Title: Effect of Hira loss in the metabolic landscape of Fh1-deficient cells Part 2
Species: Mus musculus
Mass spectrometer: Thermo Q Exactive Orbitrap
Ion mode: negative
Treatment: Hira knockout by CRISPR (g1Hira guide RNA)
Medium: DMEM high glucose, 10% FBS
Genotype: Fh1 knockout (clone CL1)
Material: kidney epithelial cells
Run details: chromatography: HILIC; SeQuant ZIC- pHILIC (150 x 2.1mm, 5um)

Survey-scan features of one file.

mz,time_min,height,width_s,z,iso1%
342.134,9.27,1.7e5,15,-,-
510.103,9.27,1.5e5,25,-,-
243.055,9.27,1.5e5,26,-,-
486.165,9.27,1.4e5,12,-,-
135.971,9.27,1.3e5,58,-,-
169.066,9.27,1.1e5,10,-,-
377.122,9.27,9.5e4,7,-,-
71.014,9.29,1.0e6,6,-,-
258.982,9.29,8.7e5,42,-,-
328.125,9.29,4.2e5,12,-,-
107.050,9.29,1.6e5,7,-,-
376.092,9.29,1.5e5,16,-,-
418.173,9.29,1.4e5,39,-,-
245.095,9.29,1.3e5,12,-,-
215.065,9.29,1.2e5,9,-,-
274.178,9.29,1.1e5,10,-,-
118.058,9.31,3.1e5,11,-,-
118.041,9.31,2.8e5,7,-,-
244.119,9.31,2.6e5,29,-,-
259.105,9.31,2.3e5,10,-,-
72.993,9.31,2.0e5,26,-,-
195.064,9.31,1.4e5,14,-,-
385.117,9.31,1.4e5,20,-,-
226.109,9.31,1.3e5,19,-,-
298.257,9.31,1.3e5,11,-,-
280.104,9.33,1.1e6,17,-,-
87.009,9.33,8.6e5,12,-,-
375.115,9.33,3.7e5,16,-,-
307.095,9.33,3.2e5,21,-,-
195.058,9.33,2.6e5,15,-,-
368.156,9.33,2.2e5,26,-,-
141.092,9.33,2.1e5,61,-,-
331.135,9.33,1.2e5,10,-,-
297.976,9.33,1.1e5,17,-,-
140.033,9.33,9.9e4,14,-,-
220.147,9.35,6.1e5,572,-,-
215.022,9.35,2.2e5,10,-,-
219.034,9.35,1.6e5,10,-,-
114.028,9.35,1.5e5,21,-,-
97.030,9.35,1.2e5,9,-,-
82.030,9.35,1.0e5,11,-,-
340.071,9.35,9.6e4,11,-,-
200.054,9.38,5.2e5,22,-,-
149.046,9.38,3.2e5,47,-,-
195.044,9.38,2.1e5,6,-,-
80.917,9.38,1.8e5,29,-,-
239.115,9.38,1.3e5,6,-,-
181.061,9.38,1.2e5,10,-,-
102.028,9.38,1.1e5,14,-,-
299.099,9.38,1.0e5,31,-,-
547.169,9.40,1.2e6,25,1,20
131.035,9.40,6.1e5,57,-,-
430.157,9.40,4.5e5,9,1,21
139.007,9.40,3.2e5,30,-,-
546.173,9.40,3.1e5,24,-,-
95.014,9.40,2.3e5,39,-,-
391.065,9.40,2.3e5,7,-,-
580.173,9.40,1.4e5,7,-,-
410.090,9.40,1.3e5,11,-,-
558.191,9.40,1.3e5,9,-,-
210.081,9.40,1.1e5,9,-,-
229.072,9.40,1.1e5,21,-,-
145.062,9.40,9.3e4,12,-,-
125.900,9.40,9.1e4,9,-,-
369.085,9.42,3.0e5,9,-,-
211.001,9.42,2.4e5,10,-,-
215.056,9.42,2.2e5,17,-,-
375.155,9.42,1.8e5,9,-,-
78.919,9.42,1.8e5,46,-,-
142.051,9.42,1.7e5,15,-,-
281.107,9.42,1.5e5,12,-,-
271.070,9.42,1.2e5,10,-,-
330.123,9.42,9.7e4,6,-,-
379.065,9.44,1.1e6,10,1,11
143.035,9.44,9.4e5,44,-,-
310.115,9.44,5.2e5,10,-,-
176.056,9.44,4.1e5,10,-,-
265.048,9.44,3.3e5,6,-,-
278.981,9.44,2.6e5,40,-,-
109.041,9.44,2.1e5,7,-,-
174.077,9.44,1.8e5,9,-,-
125.024,9.44,1.6e5,11,-,-
290.088,9.44,1.5e5,7,-,-
83.014,9.44,1.2e5,22,-,-
225.062,9.44,1.1e5,17,-,-
87.009,9.46,8.2e5,31,-,-
116.929,9.46,4.9e5,44,-,-
218.078,9.46,2.5e5,12,-,-
242.104,9.46,2.3e5,30,-,-
465.198,9.46,1.6e5,9,-,-
169.123,9.46,9.7e4,12,-,-
194.049,9.48,3.8e5,10,-,-
472.118,9.48,3.7e5,9,-,-
382.049,9.48,3.2e5,7,-,-
75.009,9.48,2.6e5,54,-,-
185.082,9.48,2.5e5,214,-,-
206.010,9.48,2.0e5,6,-,-
482.093,9.48,1.7e5,5,-,-
265.148,9.48,1.7e5,22,-,-
205.160,9.48,1.3e5,19,-,-
374.113,9.48,1.0e5,7,-,-
141.056,9.48,1.0e5,7,-,-
271.004,9.50,1.2e6,10,-,-
433.114,9.50,6.6e5,9,-,-
166.975,9.50,4.8e5,12,-,-
415.103,9.50,2.6e5,7,-,-
213.079,9.50,2.6e5,123,-,-
431.092,9.50,1.4e5,10,-,-
273.000,9.50,1.3e5,9,-,-
492.121,9.50,1.3e5,5,-,-
322.082,9.50,1.1e5,4,-,-
149.061,9.50,9.5e4,7,-,-
126.012,9.52,1.1e6,6,-,-
124.021,9.52,5.4e5,5,-,-
324.016,9.52,3.9e5,9,-,-
585.125,9.52,2.5e5,9,-,-
123.971,9.52,2.5e5,10,-,-
521.034,9.52,2.0e5,9,-,-
378.098,9.52,1.6e5,9,-,-
239.060,9.52,1.6e5,27,-,-
135.082,9.52,1.2e5,10,-,-
646.049,9.52,1.2e5,6,-,-
460.111,9.52,1.2e5,6,-,-
78.959,9.52,1.0e5,9,-,-
112.041,9.54,1.5e5,121,-,-
771.063,9.54,1.4e5,5,-,-
93.019,9.54,1.3e5,21,-,-
221.150,9.54,9.7e4,10,-,-
749.082,9.56,6.4e5,10,1,23
74.991,9.56,2.0e5,86,-,-
130.062,9.58,9.2e5,4,-,-
73.030,9.58,7.8e5,51,-,-
124.000,9.58,6.8e5,19,-,-
123.998,9.58,3.9e5,12,-,-
123.990,9.58,3.8e5,6,-,-
123.996,9.58,3.5e5,10,-,-
123.988,9.58,2.9e5,7,-,-
243.985,9.58,2.0e5,20,-,-
320.092,9.58,1.0e5,9,-,-
624.067,9.60,1.1e6,10,1,17
124.045,9.60,5.1e5,14,-,-
874.096,9.60,4.3e5,9,1,32
374.037,9.60,3.2e5,10,-,-
79.957,9.62,8.4e5,11,-,-
102.064,9.62,5.4e5,325,-,-
751.078,9.62,1.5e5,9,-,-
880.151,9.62,1.5e5,6,-,-
117.056,9.62,1.2e5,27,-,-
128.008,9.62,1.1e5,6,-,-
79.957,9.64,4.7e5,12,-,-
756.156,9.64,3.4e5,10,-,-
755.137,9.64,2.3e5,6,-,-
164.000,9.64,2.2e5,9,-,-
138.020,9.66,1.0e6,109,-,-
631.141,9.66,9.0e5,10,1,14
505.107,9.66,5.4e5,9,1,12
630.122,9.66,3.9e5,9,-,-
106.981,9.66,2.6e5,17,-,-
286.060,9.66,2.6e5,15,-,-
250.020,9.66,2.0e5,9,-,-
881.169,9.66,1.7e5,11,-,-
346.128,9.66,1.6e5,12,-,-
82.030,9.66,1.2e5,4,-,-
125.004,9.68,1.2e6,12,-,-
123.999,9.68,6.0e5,10,-,-
297.047,9.68,1.9e5,82,-,-
177.092,9.68,1.4e5,10,-,-
310.126,9.71,1.0e6,12,1,12
79.958,9.71,7.0e5,6,-,-
637.196,9.71,4.1e5,11,-,-
268.104,9.71,2.6e5,9,-,-
135.030,9.71,2.6e5,24,-,-
189.077,9.71,2.6e5,31,-,-
762.211,9.71,2.3e5,7,-,-
636.177,9.71,1.5e5,6,-,-
76.970,9.71,1.4e5,6,-,-
639.217,9.71,1.2e5,11,-,-
436.159,9.73,1.0e6,12,1,23
112.052,9.73,7.2e5,74,-,-
245.114,9.73,5.0e5,20,-,-
328.117,9.73,4.3e5,12,-,-
238.128,9.73,3.5e5,35,-,-
763.230,9.73,2.9e5,14,-,-
215.093,9.73,2.2e5,33,-,-
113.061,9.73,1.7e5,41,-,-
176.056,9.73,1.6e5,18,-,-
277.059,9.73,1.3e5,10,-,-
227.093,9.73,1.3e5,24,-,-
255.077,9.73,1.2e5,9,-,-
888.244,9.73,1.2e5,8,-,-
239.129,9.73,1.1e5,20,-,-
140.072,9.75,9.6e5,125,1,12
316.117,9.75,7.8e5,15,-,-
239.140,9.75,7.6e5,149,-,-
230.020,9.75,6.2e5,14,-,-
147.030,9.75,5.0e5,52,-,-
202.083,9.75,3.4e5,15,-,-
188.093,9.75,3.4e5,18,-,-
144.111,9.75,3.0e5,64,-,-
125.001,9.75,2.5e5,12,-,-
345.143,9.75,2.4e5,10,-,-
511.161,9.75,2.1e5,9,-,-
78.958,9.75,1.8e5,12,-,-
283.107,9.75,1.6e5,10,-,-
124.122,9.75,1.4e5,47,-,-
303.145,9.75,1.4e5,6,-,-
131.059,9.75,1.3e5,8,-,-
170.082,9.75,1.1e5,31,-,-
292.073,9.77,6.0e5,12,-,-
102.056,9.77,5.4e5,56,-,-
348.087,9.77,4.7e5,12,-,-
184.061,9.77,4.5e5,91,-,-
152.996,9.77,4.0e5,14,-,-
181.027,9.77,3.0e5,14,-,-
78.959,9.77,2.7e5,11,-,-
304.062,9.77,2.7e5,15,-,-
643.250,9.77,2.1e5,10,-,-
364.093,9.77,1.5e5,15,-,-
349.162,9.77,1.5e5,12,-,-
306.086,9.77,1.2e5,26,-,-
768.266,9.77,1.2e5,9,-,-
152.044,9.77,1.0e5,16,-,-
136.052,9.77,9.1e4,4,-,-
279.077,9.79,1.1e6,19,1,10
428.110,9.79,8.9e5,12,1,11
513.199,9.79,5.3e5,11,1,27
638.215,9.79,4.8e5,14,-,-
575.199,9.79,4.5e5,12,-,-
769.285,9.79,2.9e5,12,-,-
123.994,9.79,2.9e5,10,-,-
213.017,9.79,2.7e5,14,-,-
303.097,9.79,2.3e5,15,-,-
154.055,9.79,2.3e5,11,-,-
216.088,9.79,1.3e5,34,-,-
79.526,9.79,1.2e5,12,-,-
832.303,9.79,1.2e5,10,-,-
141.056,9.79,1.1e5,20,-,-
381.204,9.79,1.0e5,9,-,-
149.045,9.79,9.8e4,15,-,-
88.033,9.79,9.7e4,11,-,-
125.900,9.79,9.2e4,9,-,-
411.166,9.81,9.7e5,16,1,17
236.174,9.81,4.1e5,232,-,-
300.086,9.81,3.7e5,14,-,-
644.270,9.81,3.6e5,11,1,36
162.077,9.81,2.5e5,9,-,-
341.150,9.81,2.4e5,16,-,-
192.988,9.81,2.1e5,12,-,-
201.077,9.81,1.7e5,30,-,-
693.263,9.81,1.4e5,9,-,-
775.337,9.81,1.3e5,5,-,-
219.164,9.81,1.3e5,31,-,-
299.102,9.81,1.2e5,9,-,-
95.980,9.81,9.7e4,31,-,-
423.158,9.83,2.8e5,14,-,-
294.070,9.83,1.8e5,11,-,-
442.125,9.83,1.6e5,9,-,-
211.134,9.83,1.4e5,31,-,-
167.011,9.83,1.3e5,12,-,-
221.118,9.85,2.3e5,56,-,-
137.036,9.85,2.2e5,25,-,-
895.316,9.85,1.6e5,9,-,-
668.269,9.85,1.4e5,9,-,-
240.144,9.85,1.1e5,29,-,-
228.064,9.85,1.0e5,10,-,-
110.072,9.87,2.4e5,26,-,-
154.056,9.87,2.4e5,13,-,-
341.120,9.87,1.1e5,9,-,-
169.123,9.87,9.8e4,28,-,-
219.167,9.87,9.5e4,25,-,-
223.134,9.89,9.9e4,30,-,-
309.132,9.91,8.2e5,20,1,10
154.068,9.91,2.0e5,28,-,-
131.046,9.91,1.7e5,16,-,-
428.215,9.93,1.2e5,18,-,-
336.142,9.93,1.1e5,20,-,-
176.044,9.93,1.1e5,21,-,-
154.071,9.93,1.1e5,21,-,-
93.046,9.96,2.3e5,29,-,-
301.059,9.96,1.6e5,18,-,-
622.219,9.96,1.2e5,10,-,-
154.083,9.96,1.2e5,5,-,-
592.199,9.96,1.0e5,16,-,-
288.120,9.98,3.1e5,11,1,14
154.056,9.98,2.4e5,23,-,-
354.073,9.98,2.0e5,21,-,-
512.112,9.98,9.4e4,10,-,-
365.116,10.00,9.1e5,10,1,11
155.059,10.00,3.8e5,29,-,-
576.204,10.00,1.4e5,15,1,33
102.056,10.02,4.8e5,6,-,-
255.009,10.02,4.2e5,10,-,-
282.066,10.02,2.8e5,18,-,-
496.118,10.02,2.0e5,9,-,-
392.195,10.02,1.5e5,21,-,-
229.083,10.02,1.4e5,25,-,-
466.097,10.02,1.3e5,13,-,-
290.092,10.04,4.3e5,13,-,-
378.098,10.04,2.5e5,11,-,-
263.082,10.04,2.2e5,11,-,-
207.938,10.04,1.3e5,10,-,-
217.058,10.04,9.7e4,26,-,-
239.014,10.06,8.9e5,10,1,6
466.168,10.06,3.8e5,15,1,24
450.103,10.06,3.2e5,10,1,15
370.016,10.06,1.5e5,9,-,-
552.161,10.06,1.3e5,10,-,-
148.005,10.06,1.0e5,13,-,-
311.099,10.06,9.7e4,31,-,-
285.064,10.08,4.3e5,13,-,-
227.972,10.08,2.2e5,9,-,-
404.188,10.08,1.9e5,43,-,-
321.096,10.08,9.2e4,10,-,-
73.030,10.10,6.6e5,10,-,-
365.150,10.10,2.7e5,20,1,16
281.978,10.10,2.6e5,11,-,-
146.046,10.10,1.2e5,29,-,-
155.071,10.10,1.1e5,20,-,-
530.189,10.10,9.7e4,13,-,-
374.094,10.10,9.6e4,14,-,-
297.056,10.10,9.5e4,11,-,-
496.152,10.12,1.1e5,7,-,-
331.072,10.14,2.7e5,21,-,-
276.064,10.17,5.4e5,8,-,-
443.141,10.17,9.8e4,18,-,-
254.082,10.17,9.3e4,6,-,-
457.168,10.19,6.7e5,9,1,23
325.126,10.19,6.4e5,9,-,-
322.113,10.19,3.7e5,8,-,-
319.027,10.19,2.8e5,9,-,-
327.141,10.19,2.1e5,9,-,-
487.152,10.19,2.0e5,6,-,-
444.115,10.19,1.9e5,5,-,-
101.072,10.19,1.6e5,4,-,-
379.131,10.19,1.1e5,7,-,-
84.009,10.21,6.0e5,118,-,-
300.132,10.21,5.7e5,9,-,-
308.058,10.21,3.5e5,34,-,-
292.059,10.21,2.9e5,7,-,-
245.078,10.21,1.7e5,14,-,-
270.077,10.21,1.1e5,6,-,-
168.043,10.23,6.7e5,14,-,-
402.165,10.23,3.3e5,14,-,-
75.009,10.23,2.2e5,12,-,-
433.072,10.23,1.9e5,6,-,-
589.211,10.23,1.8e5,7,-,-
241.012,10.23,1.7e5,7,-,-
264.161,10.23,1.0e5,49,-,-
524.201,10.25,6.9e5,23,1,19
459.170,10.25,3.3e5,19,1,26
692.253,10.25,2.2e5,6,-,-
336.095,10.25,1.7e5,10,-,-
358.146,10.25,1.7e5,20,-,-
476.109,10.25,1.6e5,12,-,-
239.077,10.25,1.2e5,15,-,-
87.009,10.27,5.2e5,41,-,-
152.035,10.27,3.2e5,231,-,-
385.147,10.29,8.4e5,14,-,-
809.122,10.29,2.4e5,11,-,-
475.148,10.29,2.0e5,19,-,-
84.046,10.29,1.8e5,12,-,-
292.128,10.29,1.2e5,14,-,-
315.118,10.31,1.9e5,9,-,-
181.038,10.31,1.8e5,11,-,-
106.017,10.31,1.7e5,14,-,-
133.087,10.31,1.7e5,38,-,-
254.698,10.31,1.6e5,10,-,-
194.046,10.31,1.5e5,11,-,-
243.039,10.33,8.4e5,20,-,-
109.041,10.33,6.9e5,11,-,-
229.044,10.33,2.0e5,9,-,-
213.186,10.33,1.6e5,10,-,-
167.044,10.35,1.1e6,26,-,-
808.120,10.35,8.2e5,12,-,-
403.556,10.35,7.5e5,12,2,31
97.041,10.35,3.7e5,16,-,-
82.030,10.35,3.0e5,16,-,-
86.025,10.35,2.8e5,64,-,-
607.228,10.35,2.6e5,16,-,-
567.238,10.35,2.0e5,14,-,-
145.045,10.37,1.1e6,15,-,-
243.028,10.37,9.0e5,11,-,-
145.052,10.37,8.3e5,12,-,-
188.068,10.37,7.5e5,14,-,-
145.074,10.37,5.6e5,14,-,-
329.087,10.37,2.6e5,17,-,-
74.025,10.37,2.0e5,15,-,-
509.100,10.37,1.5e5,7,-,-
126.020,10.37,1.4e5,8,-,-
228.099,10.37,1.4e5,6,-,-
143.046,10.37,1.3e5,15,-,-
128.030,10.37,1.0e5,11,-,-
145.071,10.39,1.1e6,14,-,-
98.025,10.39,1.1e6,181,-,-
96.009,10.39,5.3e5,232,-,-
307.115,10.39,4.7e5,11,-,-
145.086,10.39,3.5e5,17,-,-
251.165,10.39,2.8e5,36,-,-
248.033,10.39,2.7e5,14,-,-
125.097,10.39,1.9e5,25,-,-
